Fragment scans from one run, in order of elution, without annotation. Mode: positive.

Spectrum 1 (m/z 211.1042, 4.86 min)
149.0656 0.48
106.0415 0.04
105.0378 1.00
95.0536 0.11
77.0419 0.05

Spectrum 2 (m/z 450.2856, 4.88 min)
415.2477 0.35
397.2363 0.19
263.0883 0.05
246.1515 0.08
245.1475 0.59
228.1385 0.15
227.1361 1.00
189.1195 0.41
171.1080 0.23
143.1120 0.05
135.0848 0.05
125.1007 0.38
107.0903 0.06
97.1049 0.17

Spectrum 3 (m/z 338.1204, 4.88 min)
338.1187 0.90
336.2038 0.25
319.1182 0.43
263.0908 0.87
253.0235 0.29
245.0799 1.00
227.0685 0.47
215.0335 0.81
212.9933 0.29
197.0167 0.28
150.9871 0.34
149.1035 0.26
149.0652 0.28
105.0385 0.43

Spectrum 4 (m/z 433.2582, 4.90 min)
415.2453 0.14
397.2350 0.09
246.1506 0.08
245.1470 0.52
228.1397 0.13
227.1362 1.00
189.1190 0.43
171.1090 0.21
153.0968 0.09
135.0852 0.05
126.1058 0.06
125.1007 0.51
107.0897 0.09
97.1049 0.23

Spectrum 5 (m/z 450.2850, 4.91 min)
447.2492 0.12
415.2432 0.22
397.2346 0.09
246.1516 0.09
245.1471 0.52
228.1396 0.16
227.1366 1.00
215.0324 0.12
189.1182 0.34
171.1088 0.19
149.0631 0.10
125.1004 0.46
107.0901 0.11
97.1062 0.10

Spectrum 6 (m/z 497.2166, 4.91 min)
497.2172 0.24
438.1968 0.05
437.1921 0.24
377.1706 0.19
317.1462 0.05
262.1231 0.11
261.1198 1.00
259.1026 0.09
235.1414 0.09
175.1192 0.08

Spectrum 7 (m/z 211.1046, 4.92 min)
150.0703 0.04
149.0652 0.44
106.0407 0.07
105.0378 1.00
95.0528 0.11
77.0407 0.07

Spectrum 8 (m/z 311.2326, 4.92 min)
215.0326 0.10
197.0196 0.08
163.1186 0.14
151.1171 0.10
149.0653 1.00
133.1058 0.10
131.0906 0.09
125.1017 0.07
109.0708 0.08
105.0734 0.08
105.0369 0.41
95.0916 0.10
93.0744 0.08
81.0731 0.07

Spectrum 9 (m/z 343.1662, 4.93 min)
293.2227 0.06
285.1115 0.06
211.1395 0.06
193.1284 0.05
175.1174 0.05
164.0831 0.07
163.0813 0.98
157.0913 0.04
156.0875 0.13
139.0816 0.05
125.1001 0.05
107.0907 0.05
106.0408 0.09
105.0378 1.00

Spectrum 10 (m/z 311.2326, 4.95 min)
293.2240 0.09
275.2118 0.10
235.0917 0.08
215.0305 0.08
165.0983 0.07
151.1193 0.07
149.0652 1.00
139.1172 0.08
131.0893 0.07
119.0906 0.09
109.1050 0.08
107.0914 0.07
105.0381 0.49
81.0733 0.11

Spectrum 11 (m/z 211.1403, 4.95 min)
149.0653 0.47
106.0400 0.09
105.0377 1.00
95.0524 0.14
77.0403 0.04

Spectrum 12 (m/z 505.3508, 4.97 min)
505.3521 1.00
503.3059 0.03
471.2766 0.04
453.2580 0.04
301.1750 0.03
283.1606 0.04
267.1663 0.05
245.1473 0.04
227.1354 0.13
191.1128 0.02
189.1200 0.03
181.1273 0.03
163.1176 0.03
125.1007 0.02

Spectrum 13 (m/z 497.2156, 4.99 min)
497.2166 0.19
495.3051 0.05
438.1979 0.05
437.1930 0.17
377.1700 0.08
375.1542 0.04
285.1121 0.04
262.1197 0.07
261.1187 1.00
259.1017 0.07
233.1235 0.05
175.1190 0.08
173.1027 0.07
157.1065 0.05

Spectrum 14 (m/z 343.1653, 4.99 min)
293.2212 0.06
285.1127 0.05
193.1305 0.06
179.0775 0.17
164.0857 0.10
163.0809 0.81
149.0644 0.20
135.0500 0.14
106.0403 0.06
105.0374 1.00

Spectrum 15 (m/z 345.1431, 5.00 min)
345.1414 0.17
293.2208 0.08
285.1076 0.05
211.1397 0.10
193.1311 0.08
179.0767 0.33
175.1190 0.05
164.0844 0.10
163.0808 0.81
149.0640 0.28
135.0500 0.18
109.1041 0.05
106.0401 0.09
105.0373 1.00

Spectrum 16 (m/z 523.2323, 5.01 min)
523.2332 1.00
521.3547 0.18
521.3152 0.14
520.3143 0.09
464.2126 0.15
463.2093 0.64
404.1888 0.09
403.1880 0.29
343.1644 0.12
283.1391 0.12
201.1339 0.17
183.1247 0.09
143.0912 0.09
117.0742 0.16

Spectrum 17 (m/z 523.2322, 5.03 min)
523.2316 1.00
521.3596 0.25
520.3130 0.11
464.2102 0.25
463.2096 0.82
403.1843 0.42
343.1584 0.16
313.1065 0.10
283.1394 0.15
215.0291 0.10
201.1348 0.25
159.1239 0.13
143.0909 0.13
117.0746 0.20

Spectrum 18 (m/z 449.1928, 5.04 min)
449.1918 1.00
447.2552 0.05
333.1065 0.14
259.1657 0.02
257.1088 0.02
245.1488 0.02
241.1496 0.02
233.0859 0.02
227.1354 0.05
215.0303 0.03
203.1345 0.02
193.1274 0.03
149.0661 0.03
121.1068 0.02

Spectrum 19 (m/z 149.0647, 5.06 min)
149.0645 0.26
106.0406 0.11
105.0392 1.00
95.0525 0.35
77.0421 0.29

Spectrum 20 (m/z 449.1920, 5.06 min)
449.1928 1.00
447.2479 0.03
334.1095 0.05
333.1064 0.24
259.1622 0.03
245.1456 0.04
241.1498 0.04
233.0882 0.03
227.1364 0.04
203.1338 0.02
189.1190 0.03
139.1153 0.03
125.0998 0.02
121.1047 0.02

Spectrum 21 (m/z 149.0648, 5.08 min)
149.0655 0.13
106.0432 0.09
105.0384 1.00
95.0518 0.32
77.0420 0.23

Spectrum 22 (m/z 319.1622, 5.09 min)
319.1614 1.00
219.0255 0.02
215.0332 0.04
197.1195 0.17
197.0164 0.07
183.1216 0.03
160.9987 0.04
151.0732 0.03
150.0693 0.05
149.0652 0.10
135.0831 0.02
116.9902 0.02
105.0367 0.07
83.0516 0.02

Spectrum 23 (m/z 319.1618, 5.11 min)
319.1617 1.00
215.0306 0.18
197.1201 0.24
197.0184 0.08
165.0968 0.03
151.0673 0.04
150.0670 0.07
149.0645 0.09
141.0971 0.03
139.0769 0.04
105.0393 0.10

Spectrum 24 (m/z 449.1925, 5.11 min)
449.1922 0.74
429.2609 0.07
259.1618 0.10
241.1517 0.21
229.0770 0.17
227.1348 0.19
203.1350 0.08
189.1176 0.08
150.0692 0.08
149.0648 1.00
149.0282 0.19
139.1163 0.13
133.0690 0.23
105.0371 0.18

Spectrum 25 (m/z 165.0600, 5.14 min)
165.0609 0.13
122.0376 0.08
121.0332 1.00
111.0478 0.07
106.0415 0.06
105.0400 0.22
95.0533 0.06
77.0419 0.08

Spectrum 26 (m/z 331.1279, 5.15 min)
166.0636 0.09
165.0601 0.98
150.0680 0.08
149.0647 1.00
122.0363 0.07
121.0326 0.97
105.0369 0.29

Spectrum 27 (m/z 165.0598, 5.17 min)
165.0597 0.07
137.0175 0.06
122.0368 0.06
121.0320 0.50
111.0464 0.06
106.0428 0.10
105.0386 1.00
96.0576 0.05
95.0531 0.36
93.0368 0.06
84.9627 0.10
77.0424 0.22

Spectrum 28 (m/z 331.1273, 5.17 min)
165.0599 0.43
150.0682 0.10
149.0648 1.00
121.0323 0.40
113.0630 0.06
105.0370 0.26

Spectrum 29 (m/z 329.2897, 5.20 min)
329.2897 0.07
266.2549 0.06
165.0602 0.21
150.0677 0.04
149.0647 1.00
147.1173 0.21
130.0906 0.48
129.1065 0.05
121.0326 0.21
105.0368 0.26
95.0893 0.05
85.0868 0.05
84.0837 0.83

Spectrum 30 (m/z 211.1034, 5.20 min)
150.0676 0.04
149.0651 0.45
106.0398 0.08
105.0373 1.00
95.0519 0.12
77.0413 0.07

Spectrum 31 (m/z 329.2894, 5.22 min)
165.0598 0.36
149.0647 1.00
147.1189 0.10
130.0902 0.23
121.0314 0.20
105.0369 0.35
95.0893 0.05
84.0840 0.40

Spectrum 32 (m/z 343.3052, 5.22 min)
241.2423 0.13
240.2402 1.00
183.1804 0.06
163.0807 0.30
149.0647 0.05
105.0373 0.38

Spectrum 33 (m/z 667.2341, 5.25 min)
610.2720 0.06
609.2682 0.39
549.2465 0.22
489.2254 0.11
429.2030 0.05
354.1127 0.20
353.1098 1.00
338.1178 0.19
337.1147 0.98
335.2296 0.11
335.1929 0.08
287.1731 0.06
227.1496 0.18
169.1064 0.08

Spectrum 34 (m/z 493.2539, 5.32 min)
493.2531 1.00
491.3040 0.04
303.1567 0.03
285.0730 0.02
275.1244 0.10
275.0910 0.02
267.0620 0.03
257.1173 0.06
249.1158 0.04
215.0271 0.03
149.0634 0.03
125.0975 0.02
105.0717 0.02
105.0372 0.02

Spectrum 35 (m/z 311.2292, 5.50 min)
215.0275 0.04
150.0672 0.05
149.0637 1.00
147.0482 0.16
119.0878 0.05
119.0512 0.09
109.1066 0.04
107.0880 0.06
105.0361 0.43
95.0870 0.05
81.0719 0.05

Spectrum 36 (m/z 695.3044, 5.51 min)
695.3043 1.00
636.2848 0.18
635.2830 0.51
576.2592 0.07
575.2565 0.15
515.2326 0.08
389.2259 0.07
385.1994 0.15
383.2130 0.09
371.2178 0.10
365.1428 0.09
353.2055 0.08
351.2222 0.10
253.1641 0.21

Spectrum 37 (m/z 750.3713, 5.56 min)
695.3026 1.00
635.2807 0.45
575.2554 0.24
515.2347 0.18
373.2105 0.18
313.1869 0.64
271.1737 0.11
254.1685 0.14
253.1644 0.71
235.1524 0.12
195.1213 0.28
169.1042 0.12
143.0900 0.11
95.0534 0.11

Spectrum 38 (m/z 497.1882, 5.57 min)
497.1888 1.00
495.3049 0.05
382.1079 0.04
381.1050 0.09
285.0723 0.06
277.0733 0.04
267.0563 0.04
262.1177 0.06
261.1158 0.56
233.0863 0.15
215.0258 0.04
149.0627 0.06
105.0354 0.05
89.0623 0.04

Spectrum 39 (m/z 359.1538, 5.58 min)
359.1538 0.43
237.1096 0.06
209.0640 0.07
179.0763 0.07
164.0803 0.17
163.0793 1.00
151.1166 0.07
149.0619 0.11
148.0481 0.06
147.0462 0.21
137.1002 0.07
137.0680 0.07
135.1201 0.08
105.0358 0.95

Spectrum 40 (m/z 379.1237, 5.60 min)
379.1227 1.00
377.2397 0.07
377.1968 0.03
285.0690 0.03
229.0783 0.02
215.1345 0.05
215.0310 0.04
197.0201 0.02
179.1104 0.03
149.0636 0.11
105.0351 0.05
91.0553 0.02

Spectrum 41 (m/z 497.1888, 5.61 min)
497.1885 1.00
495.3314 0.02
495.2654 0.04
495.2277 0.03
494.3273 0.02
381.1030 0.05
277.0752 0.05
267.0564 0.03
262.1196 0.03
261.1154 0.37
234.0849 0.02
233.0833 0.06
149.0631 0.04
89.0625 0.02

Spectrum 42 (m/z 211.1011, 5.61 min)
149.0633 0.45
105.0368 1.00
95.0522 0.14

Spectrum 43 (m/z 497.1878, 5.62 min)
497.1876 1.00
495.2870 0.01
382.1021 0.03
381.1017 0.09
305.1045 0.02
285.0674 0.02
267.0576 0.01
262.1171 0.01
261.1147 0.15
234.0893 0.01
233.0830 0.11
157.0883 0.03
149.0631 0.02
105.0371 0.01

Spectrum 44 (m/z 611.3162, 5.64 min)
611.3162 1.00
609.3336 0.04
438.2274 0.03
437.2253 0.09
424.2099 0.04
423.2074 0.20
337.1091 0.02
227.1341 0.06
213.1183 0.04
211.0989 0.07
197.0839 0.02
189.1165 0.02
149.0627 0.02
125.0993 0.02

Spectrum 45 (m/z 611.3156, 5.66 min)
611.3177 1.00
609.3760 0.09
609.3177 0.09
437.2220 0.15
424.2096 0.05
423.2069 0.21
417.0923 0.06
399.0865 0.06
365.1492 0.09
261.1139 0.05
227.1334 0.10
211.1009 0.07
163.0795 0.05
149.0631 0.05

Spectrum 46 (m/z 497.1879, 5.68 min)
497.1882 1.00
382.1044 0.07
381.1024 0.31
261.1131 0.03
234.0857 0.04
233.0830 0.35

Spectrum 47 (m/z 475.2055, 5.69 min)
429.3423 0.05
257.1026 0.04
193.0891 0.05
163.0776 0.14
150.0660 0.07
149.0631 1.00
149.0272 0.05
105.0359 0.18

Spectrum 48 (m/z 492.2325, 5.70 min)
381.1011 0.26
277.0731 0.07
233.0839 0.27
193.0894 0.07
163.0795 0.13
150.0661 0.12
149.0629 1.00
149.0280 0.08
105.0350 0.11

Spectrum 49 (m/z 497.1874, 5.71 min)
497.1877 1.00
495.3006 0.01
382.1053 0.04
381.1020 0.19
375.1502 0.02
278.0771 0.04
277.0738 0.20
261.1157 0.07
234.0882 0.03
233.0829 0.20
163.0793 0.01
149.0614 0.01
129.0552 0.07
105.0373 0.01

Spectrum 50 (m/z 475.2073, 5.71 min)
475.2141 0.22
473.3161 0.14
473.2614 0.11
415.1966 0.23
361.1331 0.18
355.1750 0.23
261.1131 0.12
257.1046 0.15
233.0829 0.11
163.0791 1.00
161.0387 0.12
149.0631 0.92
149.0268 0.29
105.0369 0.62

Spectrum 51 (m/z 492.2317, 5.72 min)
381.0990 0.12
375.1501 0.13
295.1267 0.10
277.0728 0.43
261.1153 0.10
233.0841 0.25
164.0825 0.14
163.0788 1.00
150.0652 0.09
149.0634 0.62
149.0269 0.26
129.0533 0.11
106.0405 0.11
105.0359 0.38

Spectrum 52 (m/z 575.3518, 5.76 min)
387.2457 0.10
366.1451 0.08
365.1417 0.29
338.1132 0.22
337.1108 1.00
335.2276 0.08
262.1178 0.14
261.1147 0.62
245.1429 0.12
227.1320 0.27
211.1377 0.07
189.1169 0.20
171.1039 0.08
125.0989 0.16

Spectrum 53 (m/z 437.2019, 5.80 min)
437.2011 1.00
435.2797 0.14
434.2646 0.02
369.1973 0.02
303.1283 0.04
179.0057 0.02
165.0948 0.02
149.0584 0.02
133.1038 0.02
125.0609 0.02
119.0883 0.04
111.0851 0.02
109.0681 0.03
105.0309 0.02

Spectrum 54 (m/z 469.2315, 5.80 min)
304.1684 0.11
303.1628 0.57
277.1462 0.10
263.0811 0.07
261.1143 0.36
260.1392 0.17
259.1382 1.00
233.0813 0.09
215.0222 0.07
149.0631 0.25
145.1058 0.07
135.0815 0.06
119.0877 0.09
105.0361 0.09

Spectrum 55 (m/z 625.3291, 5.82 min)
625.3295 1.00
623.0424 0.25
622.0383 0.97
558.0244 0.04
540.0145 0.14
477.9969 0.05
438.2253 0.07
437.2201 0.28
227.1309 0.06
211.0983 0.08

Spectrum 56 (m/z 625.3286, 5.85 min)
625.3301 0.34
623.0417 0.27
622.0380 1.00
558.0251 0.05
540.0148 0.11
477.9955 0.04
437.2211 0.08

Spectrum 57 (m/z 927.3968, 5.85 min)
927.3967 1.00
869.3816 0.03
868.3799 0.11
867.3773 0.23
808.3545 0.03
807.3542 0.08
748.3315 0.01
747.3317 0.02
687.3093 0.01
426.2432 0.02
425.2393 0.03
366.2202 0.02
365.2169 0.04
305.1949 0.02

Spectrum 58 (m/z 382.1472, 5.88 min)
335.1569 0.38
293.2130 0.15
285.0641 0.13
259.1021 0.15
215.0275 0.14
214.0387 0.12
213.0418 1.00
196.0130 0.13
195.0085 0.43
176.9992 0.29
149.0030 0.13
123.1208 0.16
99.0471 0.12
93.0694 0.12

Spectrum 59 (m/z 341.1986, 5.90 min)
341.1996 0.30
163.0788 0.67
149.0621 0.04
106.0396 0.07
105.0352 1.00

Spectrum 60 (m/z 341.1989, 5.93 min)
341.1971 0.21
164.0809 0.09
163.0781 1.00
106.0391 0.06
105.0354 0.78

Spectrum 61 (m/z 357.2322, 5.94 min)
355.2854 0.10
355.2532 0.06
247.0914 0.05
243.1022 0.09
179.0725 0.76
164.0809 0.09
163.0778 1.00
161.0634 0.14
151.1141 0.07
149.0620 0.16
121.0307 0.96
109.1045 0.08
105.0356 0.93
95.0867 0.06

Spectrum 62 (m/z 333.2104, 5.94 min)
333.2112 0.07
331.1903 0.04
150.0646 0.10
149.0618 1.00
105.0359 0.27

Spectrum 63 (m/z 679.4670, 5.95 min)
679.4679 1.00
677.4496 0.02
368.2202 0.03
367.2131 0.17
366.1438 0.15
365.2359 0.05
365.1410 0.52
363.1267 0.04
338.1113 0.07
337.1079 0.28
335.2228 0.05

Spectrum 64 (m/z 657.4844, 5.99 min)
620.2390 0.04
619.2339 0.13
469.2437 0.05
469.0540 0.10
341.1201 0.08
340.1169 0.58
339.1146 0.92
338.1115 1.00
337.1070 0.50
334.0994 0.07
227.1290 0.13
189.1140 0.05
149.0615 0.10

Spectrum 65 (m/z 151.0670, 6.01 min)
149.0618 0.18
106.0397 0.16
105.0367 1.00
96.0539 0.04
95.0507 0.35
77.0404 0.27

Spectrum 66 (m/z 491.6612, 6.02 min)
476.1154 0.08
475.1119 0.29
389.0954 0.10
371.0848 0.13
335.1034 0.12
334.1007 1.00
285.0682 0.10
267.0572 0.06
215.0255 0.11
197.0150 0.07
179.0038 0.04
150.0653 0.07
149.0617 0.64
105.0351 0.41

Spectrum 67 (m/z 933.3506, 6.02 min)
638.2450 0.04
637.2416 0.12
621.2333 0.11
620.2345 0.35
619.2314 1.00
469.0522 0.09

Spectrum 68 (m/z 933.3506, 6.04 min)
638.2454 0.04
637.2418 0.11
621.2331 0.12
620.2346 0.36
619.2311 1.00
469.0522 0.09

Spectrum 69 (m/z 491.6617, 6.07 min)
476.1158 0.08
475.1122 0.29
389.0954 0.10
371.0847 0.13
335.1036 0.12
334.1005 1.00
285.0681 0.10
267.0583 0.07
215.0256 0.12
197.0144 0.07
179.0038 0.04
150.0653 0.07
149.0620 0.67
105.0352 0.41

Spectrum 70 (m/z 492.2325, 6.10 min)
476.1158 0.07
475.1124 0.27
389.0947 0.10
371.0847 0.13
335.1037 0.11
334.1006 1.00
285.0688 0.10
267.0568 0.06
215.0253 0.11
197.0146 0.06
150.0652 0.07
149.0617 0.65
105.0352 0.41

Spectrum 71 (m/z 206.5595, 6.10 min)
202.0174 0.05
197.0142 0.78
179.0045 0.40
168.9966 0.09
160.9929 0.18
150.9857 0.27
117.0016 0.06
106.0369 0.07
105.0361 1.00
95.0501 0.13
77.0410 0.18

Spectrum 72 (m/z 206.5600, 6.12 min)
198.0167 0.04
197.0146 0.59
179.0040 0.31
168.9975 0.11
160.9936 0.22
150.9861 0.27
106.0381 0.06
105.0357 1.00
95.0517 0.30
77.0402 0.17

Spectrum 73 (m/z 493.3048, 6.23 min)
475.1106 0.29
391.2400 0.12
389.0912 0.12
373.2284 0.36
371.0833 0.20
355.2197 0.31
335.1022 0.11
334.0994 1.00
326.1676 0.20
285.0668 0.21
267.0562 0.11
215.0237 0.13
149.0616 0.89
105.0347 0.72

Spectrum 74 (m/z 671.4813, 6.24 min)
671.4808 0.09
669.3370 0.15
392.2427 0.07
391.2400 0.37
374.2331 0.20
373.2300 1.00
371.2129 0.07
355.2181 0.19
338.1103 0.05
337.1078 0.06

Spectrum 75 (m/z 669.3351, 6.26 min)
669.3378 0.25
392.2454 0.10
391.2399 0.39
374.2330 0.29
373.2278 1.00
371.2132 0.26
369.1977 0.13
355.2181 0.24
353.1971 0.11
353.1627 0.13
338.1096 0.26
337.1069 0.95
261.1042 0.09
233.0745 0.11

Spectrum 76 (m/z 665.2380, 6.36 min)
352.1258 0.22
351.1219 1.00
338.1096 0.12
337.1067 0.67

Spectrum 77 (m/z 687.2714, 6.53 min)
447.1927 0.18
417.1718 0.10
396.1755 0.11
387.1716 0.14
366.1460 0.12
365.1361 0.49
357.1561 0.23
348.1640 0.10
347.1601 1.00
345.1851 0.17
327.1440 0.14
306.1378 0.12
291.0979 0.17
276.1267 0.17

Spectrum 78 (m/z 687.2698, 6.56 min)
684.3995 0.08
447.1858 0.11
417.1770 0.11
387.1775 0.21
366.1415 0.09
365.1371 0.42
357.1537 0.14
348.1647 0.11
347.1594 1.00
346.1841 0.12
345.1811 0.29
327.1469 0.08
291.0924 0.17
276.1208 0.08

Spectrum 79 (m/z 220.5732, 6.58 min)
215.0225 1.00
209.0255 0.10
197.0118 0.70
179.0019 0.41
169.9988 0.06
168.9949 0.36
160.9910 0.18
151.9859 0.09
150.9845 0.65
148.9906 0.09
117.0019 0.07
105.0346 0.91
95.0499 0.22
77.0397 0.11

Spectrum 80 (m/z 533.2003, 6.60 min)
521.1462 0.12
505.1418 0.07
504.1405 0.30
503.1373 1.00
399.1117 0.11
363.1306 0.10
362.1277 0.77
359.0801 0.06
215.0229 0.14
197.0124 0.07
164.0789 0.09
163.0756 0.71
106.0371 0.07
105.0338 0.93

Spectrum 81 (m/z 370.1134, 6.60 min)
253.0157 0.18
212.9840 0.05
209.0261 0.11
168.9947 0.05
164.0789 0.05
163.0757 0.44
150.9841 0.08
106.0371 0.06
105.0339 1.00

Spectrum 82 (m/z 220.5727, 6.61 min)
216.0281 0.09
215.0232 0.86
212.9856 0.07
209.0269 0.09
197.0115 0.58
179.0022 0.33
168.9939 0.35
160.9903 0.13
151.9871 0.05
150.9839 0.63
106.0383 0.06
105.0345 1.00
95.0495 0.16
77.0392 0.09

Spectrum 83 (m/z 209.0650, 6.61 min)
197.0119 0.49
179.0020 0.21
160.9940 0.09
149.0593 0.22
105.0340 1.00
95.0491 0.13
77.0396 0.10

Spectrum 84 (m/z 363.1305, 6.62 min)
215.0228 0.25
197.0128 0.12
179.0019 0.06
164.0789 0.11
163.0753 0.43
106.0366 0.12
105.0340 1.00

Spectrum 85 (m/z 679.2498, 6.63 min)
366.1386 0.15
365.1356 0.61
338.1078 0.22
337.1045 1.00

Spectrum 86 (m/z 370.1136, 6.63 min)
327.1608 0.08
253.0135 0.16
235.0047 0.06
215.0229 0.08
212.9843 0.08
209.0229 0.12
191.0143 0.06
179.0052 0.05
163.0747 0.30
150.9838 0.12
106.0368 0.11
105.0335 1.00
95.0862 0.07
95.0489 0.09

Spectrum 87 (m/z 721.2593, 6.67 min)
380.1146 0.07
379.1138 0.37
366.1385 0.24
365.1347 1.00
163.0755 0.33

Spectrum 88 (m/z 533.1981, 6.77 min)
522.1482 0.09
521.1451 0.29
504.1382 0.24
503.1352 0.76
400.1125 0.11
399.1095 0.51
381.0996 0.14
363.1287 0.09
362.1262 0.69
301.1080 0.29
215.0219 0.14
164.0781 0.12
163.0749 1.00
105.0333 0.88

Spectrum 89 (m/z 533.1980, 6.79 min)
521.1447 0.25
504.1381 0.27
503.1348 0.81
400.1126 0.11
399.1093 0.53
381.0991 0.14
363.1288 0.09
362.1257 0.71
301.1078 0.28
215.0215 0.14
164.0779 0.11
163.0748 1.00
149.0589 0.13
105.0333 0.84

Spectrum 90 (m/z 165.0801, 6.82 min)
106.0377 0.15
105.0349 1.00
95.0490 0.34
77.0391 0.22

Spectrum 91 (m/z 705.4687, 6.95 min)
703.4412 0.22
702.9371 0.47
702.4354 0.59
366.1504 0.18
365.1476 1.00
291.2412 0.36
247.2139 0.51
177.1183 0.43
165.0964 0.20
133.0905 0.95
124.0849 0.22
121.0690 0.29
102.0713 0.17
89.0632 0.48

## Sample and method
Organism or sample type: Homo sapiens
MS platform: maXis
Preparation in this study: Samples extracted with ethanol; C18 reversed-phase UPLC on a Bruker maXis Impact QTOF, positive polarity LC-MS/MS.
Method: C18 RP-UPLC maXis Impact positive mode
Material: oral cavity swab
Clinical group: healthy late preterm infant
Repository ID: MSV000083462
